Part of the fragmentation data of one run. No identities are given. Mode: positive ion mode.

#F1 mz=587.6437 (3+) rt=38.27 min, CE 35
# low
237.139 593.953
# mid
509.081 575.344 699.105
# high
532.799
# top
763.127 798.637

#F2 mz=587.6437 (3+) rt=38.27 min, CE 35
# low
365.216 576.553 649.498 700.041
# mid
237.149 509.120 575.481 699.222 764.076
# top
532.976 763.234 798.539 799.241

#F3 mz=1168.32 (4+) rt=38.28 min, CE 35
# mid
1935.583 1941.137 1964.701 1972.882 1984.351
# high
1241.380 1362.983 1406.081 1460.063 1820.001 1958.459 1976.456 1981.007
# top
1095.190 1309.118 1968.347 1971.161 1995.988

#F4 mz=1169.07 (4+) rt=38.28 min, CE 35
# mid
982.219 1022.673 1192.591 1227.238 1260.341 1281.215 1314.217 1378.443 1411.435 1957.163 1957.828 1982.786
# high
1095.594 1241.773 1406.451 1460.426
# top
1309.472 1363.454

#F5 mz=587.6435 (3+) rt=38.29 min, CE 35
# low
237.111 365.287 572.533 764.244 799.650
# mid
509.197 575.350 699.205
# high
532.836
# top
763.227 798.759

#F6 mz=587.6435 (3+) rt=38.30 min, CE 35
# low
237.163 365.258 572.504
# mid
509.127 575.523 698.980 699.604
# high
532.784
# top
763.125 798.676

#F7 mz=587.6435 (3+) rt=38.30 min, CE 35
# low
237.151 572.470 575.402 576.350
# mid
509.305 698.974 699.588 764.116 799.586
# high
533.094
# top
763.230 798.782

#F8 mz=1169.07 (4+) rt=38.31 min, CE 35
# mid
860.330 945.601 986.148 1022.685 1192.900 1281.319 1314.314 1378.265 1406.151 1406.795 1411.548 1958.175 1992.188
# high
1460.492
# top
1095.641 1241.689 1309.405 1363.468

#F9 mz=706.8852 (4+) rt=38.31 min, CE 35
# low
661.347 1926.681 1945.721 1979.469
# mid
575.415 648.020 666.571 869.498 1951.927 1953.193 1962.322 1982.448 1994.646
# high
751.031 821.062
# top
665.771 863.679 887.415

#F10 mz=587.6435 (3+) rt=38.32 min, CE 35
# low
237.196 365.136 572.440 594.216 732.238 790.130
# mid
509.248 575.306 699.256 764.106 799.580
# high
532.941
# top
763.242 798.744

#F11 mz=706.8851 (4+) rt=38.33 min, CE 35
# low
881.485 888.364 1959.978 1987.693
# mid
575.386 615.967 812.294 1937.016 1969.274 1977.148 1978.976 1996.339
# high
648.019 750.993 821.049
# top
665.807 863.707 887.447

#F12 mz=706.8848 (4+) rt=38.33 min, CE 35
# low
575.494 616.012 667.009 751.642 812.121 881.823 889.106 1827.056 1974.478 1984.857 1997.955
# mid
1979.532
# high
648.065 750.995 821.113
# top
665.870 863.848 887.592

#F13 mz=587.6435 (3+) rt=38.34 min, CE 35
# low
237.178 572.705 576.403
# mid
509.282 533.520 575.383 699.204 699.972 764.187 800.259
# high
532.886 799.582
# top
763.307 798.813

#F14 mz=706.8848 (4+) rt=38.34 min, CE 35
# low
587.689 668.660 868.757 1934.169
# mid
575.322 647.961 811.974 869.440 1924.478 1947.611 1964.623 1974.551 1997.025
# high
750.922 820.932
# top
665.709 863.640 887.307

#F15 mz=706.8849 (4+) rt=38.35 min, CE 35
# low
575.495 615.865 666.560 812.012 857.845 888.268 1963.669 1968.068 1986.706 1998.359
# mid
648.023 1943.917 1989.282
# high
750.978 821.080
# top
665.803 863.722 887.408

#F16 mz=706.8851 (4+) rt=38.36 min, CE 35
# low
649.291 812.154 1947.405 1952.080 1961.194 1993.548 1998.837
# mid
575.360 1934.068 1962.955 1965.081 1979.948
# high
648.082 751.088 821.125
# top
665.883 863.812 887.520

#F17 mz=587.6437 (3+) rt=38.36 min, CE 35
# low
365.166 527.084 532.445 572.536 602.141 700.280 789.750
# mid
237.091 509.293 575.340 576.236 699.288 764.150 800.098
# high
798.520
# top
533.092 763.301 799.193

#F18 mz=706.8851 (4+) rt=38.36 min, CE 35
# low
812.174 1996.059 1998.674
# mid
575.388 661.276 869.435 1933.413 1955.885 1966.664 1970.351 1978.698 1985.918
# high
647.888 750.960 820.943
# top
665.723 863.591 887.300

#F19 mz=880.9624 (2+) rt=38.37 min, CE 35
# mid
602.211 789.933 1056.708 1396.795 1464.885
# high
706.369 732.093 763.068 763.779 781.742 1055.611 1186.735 1187.759 1202.716 1203.667
# top
798.797 1462.759 1463.868

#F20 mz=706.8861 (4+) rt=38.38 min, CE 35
# low
575.460 649.444 661.565 666.620 812.427 881.716 1884.419 1928.207 1934.374 1967.993
# mid
1956.509 1995.012
# high
648.114 751.104 821.237
# top
665.860 863.794 887.560

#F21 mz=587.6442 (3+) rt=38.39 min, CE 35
# low
237.097 365.330 527.144 572.444 576.450 700.145
# mid
509.323 575.395 699.282 764.178
# high
799.682
# top
533.039 763.287 798.831

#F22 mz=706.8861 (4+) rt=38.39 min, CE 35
# low
615.850 666.467 1886.917
# mid
575.484 869.179 1924.446 1936.132 1953.686 1971.204 1989.773 1991.224 1994.880
# high
647.881 665.743 750.915 820.922
# top
863.643 887.241

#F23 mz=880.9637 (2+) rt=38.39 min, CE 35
# mid
575.345 699.328 706.313 789.824 1056.656 1187.716 1203.691 1396.880
# high
732.034 781.570 799.122 1055.636 1186.529 1202.702 1463.881
# top
763.187 798.489 1462.777

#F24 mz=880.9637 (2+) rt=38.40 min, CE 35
# mid
575.388 790.284 1056.705 1187.715 1203.690 1396.785 1464.820
# high
706.442 732.114 762.993 763.662 781.659 1055.654 1186.680 1202.859
# top
798.761 1462.834 1463.782

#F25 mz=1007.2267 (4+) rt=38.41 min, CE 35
# mid
1100.009 1197.102 1294.121 1918.570 1927.241 1935.325 1963.834 1968.359 1971.893 1990.100 1995.455
# high
934.592 1027.164 1094.867 1191.713 1938.115
# top
1148.873 1245.802

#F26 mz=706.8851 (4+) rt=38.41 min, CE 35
# low
616.131 661.629 811.971 863.310 881.687 887.050
# mid
575.312 1971.110 1974.690 1984.281 1989.542 1997.128
# high
648.213 751.147 821.238
# top
665.964 863.945 887.666

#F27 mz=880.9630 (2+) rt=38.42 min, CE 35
# mid
575.376 698.947 706.478 731.944 754.448 789.757 1056.786 1187.644 1203.819 1396.799 1397.879
# high
1055.661 1186.687 1202.694 1463.809
# top
763.137 798.736 1462.807

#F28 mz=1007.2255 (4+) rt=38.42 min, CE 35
# high
934.410 1027.014 1196.775 1912.877 1917.818 1968.374 1983.359 1988.212 1990.294 1991.409
# top
1094.696 1148.705 1245.698 1904.335 1931.293 1950.475 1961.461 1962.859

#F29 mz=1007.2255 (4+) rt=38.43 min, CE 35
# mid
861.721 934.639 935.317 1046.318 1100.211 1197.493 1294.232 1962.311 1980.228 1981.094 1985.405 1991.740 1997.277
# high
1027.229 1191.968
# top
1094.942 1148.930 1245.978

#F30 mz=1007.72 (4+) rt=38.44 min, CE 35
# mid
862.010 1197.163 1294.307 1920.229 1945.303 1966.824 1981.684 1983.592 1988.043 1991.544 1992.981
# high
934.569 1027.106 1094.805 1191.899 1984.385
# top
1148.808 1245.926

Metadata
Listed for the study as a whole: food metagenome, blank sample
Instrument: LTQ-FT (Thermo Fisher Scientific)
Sample: organism: food metagenome; food: Yogurt
Project: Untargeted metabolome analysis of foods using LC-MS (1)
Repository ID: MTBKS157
